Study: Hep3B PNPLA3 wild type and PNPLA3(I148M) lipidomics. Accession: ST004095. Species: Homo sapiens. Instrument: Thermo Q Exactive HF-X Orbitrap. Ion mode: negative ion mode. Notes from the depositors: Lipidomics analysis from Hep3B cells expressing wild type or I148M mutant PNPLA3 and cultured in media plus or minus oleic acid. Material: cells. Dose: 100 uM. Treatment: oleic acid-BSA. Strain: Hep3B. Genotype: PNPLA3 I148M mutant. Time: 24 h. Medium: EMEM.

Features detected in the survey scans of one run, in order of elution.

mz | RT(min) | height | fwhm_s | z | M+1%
400.909 | 0.88 | 3.0e5 | 5 | - | -
452.923 | 0.88 | 2.9e5 | 5 | - | -
282.036 | 0.88 | 2.5e5 | 6 | - | -
376.903 | 0.88 | 1.9e5 | 5 | - | -
286.091 | 0.88 | 1.3e5 | 6 | 1 | 32
574.051 | 0.88 | 5.0e4 | 4 | - | -
202.928 | 0.90 | 1.3e5 | 5 | - | -
224.999 | 0.90 | 1.0e5 | 6 | - | -
378.918 | 0.90 | 7.0e4 | 6 | - | -
588.898 | 0.90 | 6.8e4 | 6 | - | -
222.878 | 0.90 | 6.7e4 | 9 | - | -
300.902 | 0.90 | 5.0e4 | 5 | - | -
213.049 | 0.90 | 4.0e4 | 4 | - | -
662.831 | 0.90 | 3.7e4 | 4 | - | -
714.845 | 0.90 | 3.7e4 | 4 | - | -
242.943 | 0.91 | 2.3e5 | 10 | - | -
310.931 | 0.91 | 1.2e5 | 8 | - | -
213.055 | 0.91 | 8.2e4 | 9 | - | -
259.098 | 0.91 | 7.7e4 | 8 | - | -
239.092 | 0.91 | 6.5e4 | 7 | - | -
216.879 | 0.91 | 4.8e4 | 5 | - | -
243.069 | 0.91 | 4.0e4 | 5 | - | -
262.900 | 0.91 | 3.9e4 | 5 | - | -
301.111 | 0.91 | 3.8e4 | 5 | - | -
333.113 | 0.93 | 2.0e5 | 9 | 1 | 21
263.038 | 0.93 | 1.4e5 | 5 | - | -
257.082 | 0.93 | 1.1e5 | 6 | - | -
222.080 | 0.93 | 6.0e4 | 9 | - | -
365.139 | 0.93 | 4.9e4 | 6 | - | -
233.083 | 0.93 | 4.8e4 | 3 | - | -
211.076 | 0.93 | 4.5e4 | 5 | - | -
219.878 | 0.93 | 4.5e4 | 10 | - | -
271.070 | 0.93 | 4.5e4 | 6 | - | -
341.095 | 0.93 | 4.0e4 | 5 | - | -
457.166 | 0.93 | 4.0e4 | 4 | - | -
429.080 | 0.94 | 3.1e5 | 5 | 1 | 28
517.202 | 0.94 | 1.6e5 | 9 | 1 | 39
238.072 | 0.94 | 1.2e5 | 5 | - | -
211.097 | 0.94 | 1.2e5 | 8 | - | -
335.129 | 0.94 | 1.1e5 | 6 | - | -
351.124 | 0.94 | 1.0e5 | 6 | 1 | 34
623.244 | 0.94 | 7.1e4 | 9 | 1 | 58
411.160 | 0.96 | 3.4e5 | 10 | 1 | 32
447.134 | 0.96 | 1.9e5 | 7 | 1 | 26
262.075 | 0.96 | 6.7e4 | 24 | - | -
439.155 | 0.96 | 6.3e4 | 8 | 1 | 30
255.066 | 0.96 | 5.3e4 | 9 | - | -
922.481 | 0.96 | 4.8e4 | 9 | 1 | 50
729.286 | 0.96 | 4.5e4 | 6 | 1 | 56
220.877 | 0.96 | 4.0e4 | 9 | - | -
242.176 | 0.98 | 1.7e5 | 8 | 1 | 14
229.087 | 0.98 | 1.1e5 | 9 | - | -
266.989 | 0.99 | 1.6e5 | 7 | 1 | 13
285.077 | 0.99 | 9.3e4 | 7 | 1 | 17
221.082 | 0.99 | 6.6e4 | 9 | - | -
679.135 | 0.99 | 4.0e4 | 13 | 1 | 26
295.155 | 1.01 | 1.1e5 | 9 | 1 | 22
258.077 | 1.04 | 8.2e4 | 9 | 1 | 22
423.164 | 1.06 | 9.4e4 | 9 | 1 | 27
419.111 | 1.06 | 8.6e4 | 8 | 1 | 22
525.153 | 1.06 | 3.6e4 | 11 | 1 | 38
224.803 | 1.07 | 5.6e4 | 15 | - | -
433.140 | 1.07 | 4.7e4 | 9 | 1 | 31
226.801 | 1.07 | 3.9e4 | 15 | - | -
401.179 | 1.09 | 3.8e4 | 8 | 1 | 19
293.176 | 1.13 | 3.4e5 | 10 | 1 | 19
210.884 | 1.13 | 1.3e5 | 15 | - | -
236.105 | 1.13 | 7.4e4 | 10 | - | -
221.154 | 1.13 | 5.4e4 | 10 | 1 | 18
297.153 | 1.15 | 1.9e5 | 8 | 1 | 14
212.881 | 1.15 | 8.7e4 | 18 | - | -
599.344 | 1.15 | 4.1e4 | 12 | 1 | 41
376.068 | 1.16 | 5.2e4 | 24 | 1 | 27
239.129 | 1.18 | 2.5e5 | 8 | 1 | 15
236.142 | 1.19 | 6.5e4 | 8 | 1 | 16
356.075 | 1.19 | 5.1e4 | 8 | 1 | 24
242.082 | 1.21 | 2.1e5 | 8 | 1 | 20
235.170 | 1.21 | 3.7e4 | 11 | 1 | 14
387.287 | 1.23 | 1.4e5 | 9 | 1 | 19
241.144 | 1.24 | 7.1e4 | 7 | 1 | 14
308.075 | 1.26 | 1.1e5 | 8 | - | -
243.160 | 1.28 | 6.4e4 | 7 | 1 | 11
293.140 | 1.32 | 8.0e4 | 11 | - | -
353.201 | 1.34 | 2.1e5 | 7 | 1 | 18
433.141 | 1.36 | 3.7e4 | 5 | 1 | 23
397.227 | 1.39 | 1.0e5 | 8 | - | -
502.149 | 1.39 | 4.8e4 | 13 | - | -
388.156 | 1.42 | 9.9e4 | 12 | 1 | 28
441.253 | 1.42 | 5.0e4 | 8 | - | -
325.184 | 1.48 | 3.0e5 | 17 | 1 | 20
233.155 | 1.50 | 6.4e4 | 10 | 1 | 20
619.289 | 1.55 | 4.3e4 | 5 | 1 | 33
315.254 | 1.58 | 5.1e4 | 20 | - | -
555.273 | 1.60 | 2.7e5 | 6 | 1 | 30
353.201 | 1.62 | 3.0e5 | 6 | 1 | 18
415.318 | 1.62 | 4.0e4 | 9 | 1 | 25
221.154 | 1.63 | 4.7e4 | 10 | 1 | 14
346.145 | 1.65 | 4.0e4 | 11 | - | -
397.227 | 1.70 | 1.7e5 | 7 | 1 | 23
433.181 | 1.70 | 5.7e4 | 15 | 1 | 28
340.203 | 1.71 | 3.6e4 | 24 | - | -
441.253 | 1.73 | 9.1e4 | 7 | 1 | 22
512.299 | 1.73 | 3.8e4 | 10 | 1 | 29
391.286 | 1.75 | 8.6e4 | 11 | 1 | 23
485.279 | 1.76 | 4.4e4 | 7 | 1 | 21
612.331 | 1.76 | 3.9e4 | 12 | 1 | 37
524.278 | 1.81 | 2.0e5 | 7 | 1 | 32
250.145 | 1.84 | 1.4e5 | 9 | 1 | 20
588.331 | 1.86 | 1.1e5 | 11 | 1 | 33
538.315 | 1.89 | 2.2e5 | 11 | 1 | 23
564.331 | 1.91 | 6.3e4 | 17 | 1 | 27
552.273 | 1.94 | 1.2e5 | 8 | 1 | 29
476.278 | 1.95 | 4.4e4 | 8 | 1 | 38
528.273 | 2.05 | 1.7e5 | 7 | 1 | 34
264.161 | 2.05 | 5.6e4 | 16 | 1 | 16
483.273 | 2.07 | 4.4e4 | 7 | 1 | 27
526.315 | 2.08 | 8.4e4 | 10 | 1 | 27
337.206 | 2.13 | 1.4e5 | 7 | 1 | 17
381.232 | 2.35 | 1.1e5 | 6 | 1 | 18
473.283 | 2.44 | 2.3e5 | 7 | 1 | 30
425.258 | 2.48 | 7.0e4 | 6 | 1 | 26
543.339 | 2.52 | 4.0e4 | 11 | - | -
608.318 | 2.54 | 9.2e4 | 10 | 1 | 29
469.284 | 2.54 | 4.3e4 | 5 | - | -
321.210 | 2.62 | 1.1e5 | 7 | - | -
257.212 | 2.62 | 3.9e4 | 7 | - | -
515.262 | 2.63 | 1.1e5 | 9 | 1 | 28
256.955 | 2.63 | 4.3e4 | 29 | - | -
210.969 | 2.65 | 7.1e4 | 118 | - | -
212.964 | 2.65 | 4.9e4 | 20 | - | -
447.275 | 2.65 | 3.9e4 | 5 | - | -
271.016 | 2.66 | 1.9e5 | 26 | - | -
314.112 | 2.66 | 7.5e4 | 253 | - | -
573.637 | 2.66 | 4.4e4 | 13 | - | -
214.496 | 2.68 | 9.6e4 | 6 | - | -
384.935 | 2.68 | 8.9e4 | 22 | - | -
777.352 | 2.68 | 3.9e4 | 11 | - | -
280.983 | 2.68 | 3.7e4 | 20 | - | -
441.247 | 2.68 | 3.7e4 | 15 | - | -
641.378 | 2.69 | 2.6e5 | 11 | 1 | 31
300.097 | 2.69 | 2.2e5 | 252 | 1 | 15
299.919 | 2.69 | 1.9e5 | 15 | 1 | 13
709.366 | 2.69 | 8.6e4 | 9 | - | -
275.076 | 2.69 | 7.6e4 | 33 | - | -
512.363 | 2.69 | 7.0e4 | 12 | - | -
280.055 | 2.69 | 4.0e4 | 37 | - | -
212.979 | 2.71 | 2.5e5 | 24 | - | -
329.033 | 2.71 | 1.3e5 | 29 | - | -
401.083 | 2.71 | 5.6e4 | 11 | - | -
703.349 | 2.71 | 5.4e4 | 8 | - | -
1101.782 | 2.71 | 5.0e4 | 6 | - | -
573.646 | 2.71 | 4.5e4 | 9 | - | -
387.103 | 2.71 | 4.4e4 | 11 | - | -
430.069 | 2.71 | 4.2e4 | 11 | - | -
506.325 | 2.72 | 2.8e5 | 12 | 1 | 27
207.931 | 2.72 | 4.9e4 | 111 | - | -
297.059 | 2.72 | 4.6e4 | 49 | - | -
577.412 | 2.72 | 4.5e4 | 8 | - | -
573.136 | 2.72 | 4.1e4 | 8 | - | -
288.293 | 2.74 | 7.1e4 | 8 | - | -
348.954 | 2.74 | 5.2e4 | 18 | - | -
634.334 | 2.74 | 5.2e4 | 10 | 1 | 42
1013.730 | 2.74 | 4.4e4 | 5 | - | -
359.071 | 2.74 | 3.9e4 | 23 | - | -
215.092 | 2.74 | 3.8e4 | 12 | - | -
553.325 | 2.75 | 1.3e5 | 6 | 1 | 35
281.249 | 2.75 | 4.7e4 | 22 | - | -
232.986 | 2.77 | 1.7e5 | 24 | - | -
264.934 | 2.77 | 4.0e4 | 13 | - | -
546.281 | 2.79 | 6.3e4 | 7 | - | -
491.262 | 2.80 | 1.2e5 | 12 | 1 | 28
506.289 | 2.82 | 6.0e4 | 6 | - | -
423.275 | 2.82 | 3.8e4 | 14 | - | -
301.217 | 2.91 | 5.7e4 | 11 | 1 | 25
524.336 | 3.01 | 1.0e5 | 13 | 1 | 32
436.283 | 3.08 | 1.3e5 | 8 | 1 | 27
599.321 | 3.09 | 4.9e4 | 6 | 1 | 26
526.352 | 3.16 | 6.7e4 | 12 | 1 | 24
554.346 | 3.17 | 2.5e5 | 13 | 1 | 30
466.294 | 3.22 | 1.3e5 | 8 | 1 | 25
271.228 | 3.22 | 1.0e5 | 7 | 1 | 18
462.299 | 3.22 | 4.8e4 | 9 | 1 | 33
327.233 | 3.44 | 1.5e5 | 11 | 1 | 25
297.244 | 3.49 | 4.6e4 | 14 | - | -
353.143 | 3.73 | 3.7e4 | 13 | - | -
303.233 | 3.75 | 1.7e5 | 11 | 1 | 25
253.217 | 3.75 | 6.6e4 | 13 | 1 | 17
694.430 | 3.83 | 7.5e4 | 27 | - | -
348.954 | 3.90 | 5.0e4 | 33 | - | -
271.016 | 3.93 | 2.1e5 | 33 | - | -
401.083 | 3.93 | 3.7e4 | 50 | - | -
636.350 | 3.95 | 1.5e5 | 12 | 1 | 38
299.919 | 3.95 | 7.8e4 | 23 | - | -
720.446 | 3.98 | 1.5e5 | 19 | 1 | 47
368.961 | 3.98 | 6.9e4 | 27 | - | -
214.494 | 3.98 | 6.7e4 | 17 | - | -
704.337 | 3.98 | 5.6e4 | 11 | - | -
407.169 | 3.98 | 4.1e4 | 10 | - | -
231.985 | 3.98 | 3.9e4 | 18 | - | -
329.249 | 3.99 | 6.2e4 | 5 | - | -
391.262 | 3.99 | 5.7e4 | 15 | - | -
207.088 | 3.99 | 4.6e4 | 12 | - | -
698.320 | 3.99 | 4.5e4 | 9 | - | -
227.982 | 3.99 | 4.1e4 | 24 | - | -
279.233 | 3.99 | 4.1e4 | 10 | - | -
772.324 | 3.99 | 3.8e4 | 14 | - | -
401.291 | 4.01 | 2.5e5 | 7 | 1 | 31
469.278 | 4.01 | 2.4e5 | 16 | 1 | 27
264.934 | 4.01 | 8.1e4 | 11 | - | -
429.283 | 4.01 | 5.1e4 | 5 | - | -
344.979 | 4.01 | 4.5e4 | 23 | - | -
455.282 | 4.01 | 4.5e4 | 9 | - | -
212.979 | 4.02 | 3.4e5 | 22 | 1 | 7
384.935 | 4.02 | 2.0e5 | 23 | - | -
632.394 | 4.02 | 1.0e5 | 20 | 1 | 41
548.297 | 4.02 | 9.7e4 | 8 | 1 | 27
283.264 | 4.02 | 5.3e4 | 11 | - | -
594.378 | 4.07 | 2.7e5 | 12 | 1 | 36
506.325 | 4.13 | 2.9e5 | 8 | 1 | 30
828.406 | 4.27 | 5.1e4 | 17 | 1 | 58
582.378 | 4.48 | 3.6e4 | 14 | - | -
812.411 | 4.61 | 3.6e4 | 6 | 1 | 47
552.367 | 4.74 | 4.0e4 | 17 | 1 | 33
464.315 | 4.77 | 2.0e5 | 9 | 1 | 26
554.383 | 4.88 | 4.1e4 | 15 | 1 | 36
222.878 | 4.91 | 5.4e4 | 73 | - | -
299.259 | 4.92 | 5.7e4 | 8 | 1 | 21
582.378 | 4.94 | 7.4e4 | 15 | - | -
494.325 | 4.96 | 3.9e4 | 8 | 1 | 33
635.417 | 5.11 | 6.1e4 | 13 | 1 | 45
255.233 | 5.23 | 9.4e4 | 10 | 1 | 24
355.158 | 5.23 | 7.2e4 | 12 | - | -
400.156 | 5.23 | 4.0e4 | 11 | 1 | 29
280.983 | 5.28 | 4.4e4 | 22 | - | -
368.961 | 5.31 | 1.1e5 | 18 | - | -
262.075 | 5.31 | 5.4e4 | 15 | - | -
203.060 | 5.31 | 4.5e4 | 22 | - | -
211.097 | 5.31 | 4.2e4 | 16 | - | -
242.995 | 5.31 | 4.1e4 | 23 | - | -
426.171 | 5.32 | 1.1e5 | 15 | - | -
766.621 | 5.32 | 6.7e4 | 13 | - | -
686.839 | 5.32 | 4.3e4 | 5 | - | -
212.979 | 5.34 | 3.4e5 | 26 | - | -
839.619 | 5.34 | 1.6e5 | 15 | - | -
315.254 | 5.34 | 4.9e4 | 12 | - | -
311.223 | 5.34 | 4.4e4 | 15 | - | -
215.092 | 5.34 | 3.6e4 | 9 | - | -
207.088 | 5.35 | 9.4e4 | 19 | - | -
533.144 | 5.35 | 6.3e4 | 13 | - | -
758.588 | 5.35 | 6.2e4 | 17 | - | -
248.890 | 5.35 | 4.5e4 | 8 | - | -
243.160 | 5.35 | 4.0e4 | 15 | - | -
520.910 | 5.37 | 1.2e5 | 16 | - | -
215.128 | 5.37 | 5.2e4 | 13 | - | -
257.176 | 5.37 | 3.7e4 | 9 | - | -
362.942 | 5.39 | 7.3e4 | 13 | - | -
288.937 | 5.39 | 7.1e4 | 13 | - | -
550.864 | 5.39 | 6.3e4 | 8 | - | -
229.144 | 5.39 | 5.4e4 | 15 | - | -
436.949 | 5.39 | 4.5e4 | 14 | - | -
411.206 | 5.39 | 4.4e4 | 10 | - | -
746.649 | 5.39 | 4.4e4 | 13 | - | -
827.518 | 5.39 | 4.3e4 | 12 | - | -
427.174 | 5.39 | 3.7e4 | 14 | - | -
811.582 | 5.40 | 2.6e5 | 15 | 1 | 50
349.236 | 5.40 | 1.1e5 | 11 | - | -
840.622 | 5.40 | 1.0e5 | 15 | - | -
210.884 | 5.40 | 8.8e4 | 26 | - | -
372.901 | 5.40 | 8.6e4 | 12 | - | -
576.863 | 5.40 | 8.6e4 | 14 | - | -
829.593 | 5.40 | 7.1e4 | 15 | - | -
417.224 | 5.40 | 6.0e4 | 8 | - | -
344.979 | 5.40 | 5.7e4 | 20 | - | -
517.148 | 5.40 | 5.4e4 | 10 | - | -
424.912 | 5.40 | 5.3e4 | 14 | - | -
759.592 | 5.40 | 4.8e4 | 14 | - | -
329.233 | 5.40 | 4.4e4 | 17 | - | -
556.881 | 5.40 | 4.3e4 | 13 | - | -
356.924 | 5.40 | 4.1e4 | 14 | - | -
488.894 | 5.40 | 3.8e4 | 7 | - | -
468.897 | 5.40 | 3.8e4 | 15 | - | -
743.595 | 5.42 | 1.9e5 | 13 | 1 | 56
514.893 | 5.42 | 1.8e5 | 12 | - | -
473.282 | 5.42 | 1.8e5 | 14 | 1 | 34
440.889 | 5.42 | 1.2e5 | 13 | - | -
214.494 | 5.42 | 1.1e5 | 11 | - | -
715.613 | 5.42 | 9.9e4 | 14 | 1 | 51
299.919 | 5.42 | 8.6e4 | 7 | - | -
760.586 | 5.42 | 7.9e4 | 16 | - | -
221.154 | 5.42 | 6.8e4 | 13 | - | -
430.930 | 5.42 | 6.7e4 | 14 | - | -
236.105 | 5.42 | 6.1e4 | 12 | - | -
492.899 | 5.42 | 6.0e4 | 9 | - | -
462.880 | 5.42 | 5.7e4 | 8 | - | -
644.851 | 5.42 | 5.5e4 | 15 | - | -
598.855 | 5.42 | 5.2e4 | 9 | - | -
637.432 | 5.42 | 4.9e4 | 11 | - | -
332.922 | 5.42 | 4.7e4 | 7 | - | -
231.985 | 5.42 | 4.4e4 | 14 | - | -
227.092 | 5.42 | 4.0e4 | 19 | - | -
489.278 | 5.42 | 3.7e4 | 15 | - | -
316.948 | 5.43 | 3.5e5 | 12 | - | -
735.582 | 5.43 | 3.4e5 | 15 | 1 | 45
311.169 | 5.43 | 3.3e5 | 35 | 1 | 21
271.016 | 5.43 | 3.3e5 | 19 | - | -
397.169 | 5.43 | 2.6e5 | 10 | 1 | 39
378.918 | 5.43 | 2.4e5 | 14 | - | -
242.943 | 5.43 | 2.1e5 | 14 | - | -
481.332 | 5.43 | 1.9e5 | 12 | 1 | 36
563.504 | 5.43 | 1.9e5 | 8 | 1 | 52
357.280 | 5.43 | 1.9e5 | 6 | 1 | 33
446.906 | 5.43 | 1.9e5 | 13 | - | -
264.934 | 5.43 | 1.9e5 | 13 | - | -
452.922 | 5.43 | 1.6e5 | 13 | - | -
304.914 | 5.43 | 1.2e5 | 14 | - | -
297.153 | 5.43 | 1.2e5 | 15 | - | -
508.876 | 5.43 | 9.3e4 | 14 | - | -
313.238 | 5.43 | 8.0e4 | 15 | - | -
662.422 | 5.43 | 7.9e4 | 4 | - | -
348.954 | 5.43 | 6.7e4 | 11 | - | -
530.867 | 5.43 | 6.1e4 | 6 | - | -
498.918 | 5.43 | 6.1e4 | 12 | - | -
585.486 | 5.43 | 5.5e4 | 5 | - | -
269.212 | 5.43 | 5.4e4 | 12 | - | -
686.839 | 5.43 | 5.4e4 | 5 | - | -
385.939 | 5.43 | 5.4e4 | 17 | - | -
560.887 | 5.43 | 5.2e4 | 15 | - | -
482.877 | 5.43 | 5.2e4 | 14 | - | -
407.169 | 5.43 | 5.1e4 | 18 | - | -
624.868 | 5.43 | 5.1e4 | 15 | - | -
285.207 | 5.43 | 4.6e4 | 6 | - | -
265.148 | 5.43 | 4.6e4 | 18 | - | -
981.860 | 5.43 | 4.6e4 | 5 | - | -
394.892 | 5.43 | 4.3e4 | 16 | - | -
204.970 | 5.43 | 4.0e4 | 15 | - | -
297.162 | 5.43 | 4.0e4 | 14 | - | -
742.632 | 5.45 | 2.6e5 | 16 | 1 | 58
310.931 | 5.45 | 1.8e5 | 14 | - | -
294.950 | 5.45 | 1.0e5 | 13 | - | -
582.880 | 5.45 | 1.0e5 | 14 | - | -
588.898 | 5.45 | 7.4e4 | 14 | - | -
830.595 | 5.45 | 7.1e4 | 12 | - | -
409.311 | 5.45 | 7.1e4 | 14 | - | -
212.881 | 5.45 | 6.2e4 | 20 | - | -
400.909 | 5.45 | 6.1e4 | 14 | - | -
650.868 | 5.45 | 5.9e4 | 14 | - | -
239.092 | 5.45 | 5.9e4 | 17 | - | -
618.851 | 5.45 | 5.7e4 | 15 | - | -
333.095 | 5.45 | 5.3e4 | 15 | - | -
723.626 | 5.45 | 4.7e4 | 11 | - | -
242.176 | 5.45 | 4.7e4 | 17 | - | -
299.259 | 5.45 | 4.6e4 | 18 | - | -
534.887 | 5.45 | 4.6e4 | 13 | - | -
319.116 | 5.45 | 4.3e4 | 14 | - | -
527.337 | 5.45 | 3.8e4 | 4 | - | -
300.975 | 5.46 | 9.3e4 | 16 | - | -
283.192 | 5.46 | 4.4e4 | 20 | - | -
210.969 | 5.79 | 5.3e4 | 92 | - | -
533.292 | 5.90 | 5.3e4 | 7 | 1 | 38
622.409 | 5.98 | 5.5e4 | 19 | 1 | 41
534.357 | 6.01 | 1.7e5 | 9 | 1 | 34
596.394 | 6.03 | 6.0e4 | 19 | - | -
508.341 | 6.06 | 1.1e5 | 8 | 1 | 26
737.581 | 6.17 | 7.8e4 | 15 | 1 | 41
859.588 | 6.18 | 1.8e5 | 16 | 1 | 59
811.582 | 6.20 | 8.4e4 | 25 | 1 | 46
839.619 | 6.20 | 5.1e4 | 14 | - | -
760.586 | 6.20 | 4.9e4 | 16 | - | -
793.629 | 6.21 | 3.4e5 | 15 | - | -
300.096 | 6.21 | 1.9e5 | 243 | - | -
715.613 | 6.21 | 6.7e4 | 17 | 1 | 47
742.632 | 6.23 | 1.4e5 | 19 | 1 | 45
446.377 | 6.23 | 1.3e5 | 10 | 1 | 36
794.633 | 6.26 | 1.9e5 | 17 | 1 | 25
353.306 | 6.44 | 4.6e4 | 6 | - | -
212.965 | 6.47 | 3.9e4 | 75 | - | -
494.363 | 6.81 | 3.8e4 | 16 | - | -
839.488 | 6.97 | 1.2e5 | 5 | 1 | 55
409.311 | 6.97 | 6.9e4 | 21 | 1 | 34
773.642 | 7.01 | 4.6e4 | 31 | - | -
348.954 | 7.03 | 4.3e4 | 26 | - | -
300.975 | 7.06 | 4.7e4 | 12 | - | -
901.545 | 7.06 | 4.2e4 | 5 | - | -
452.923 | 7.07 | 8.8e4 | 10 | - | -
264.934 | 7.07 | 7.7e4 | 12 | - | -
383.190 | 7.07 | 5.5e4 | 11 | - | -
214.496 | 7.07 | 5.3e4 | 14 | - | -
758.588 | 7.07 | 5.3e4 | 9 | 1 | 43
742.632 | 7.08 | 2.0e5 | 12 | 1 | 52
588.898 | 7.08 | 4.6e4 | 13 | - | -
725.642 | 7.10 | 3.3e5 | 64 | 1 | 52
735.582 | 7.10 | 2.5e5 | 75 | 1 | 44
309.280 | 7.10 | 1.8e5 | 6 | 1 | 22
811.582 | 7.10 | 1.7e5 | 10 | 1 | 54
839.619 | 7.10 | 1.6e5 | 9 | 1 | 63
841.629 | 7.10 | 1.4e5 | 9 | 1 | 47
310.931 | 7.10 | 9.3e4 | 10 | - | -
514.893 | 7.10 | 8.3e4 | 14 | - | -
715.614 | 7.10 | 8.2e4 | 12 | 1 | 47
743.595 | 7.10 | 7.4e4 | 47 | - | -
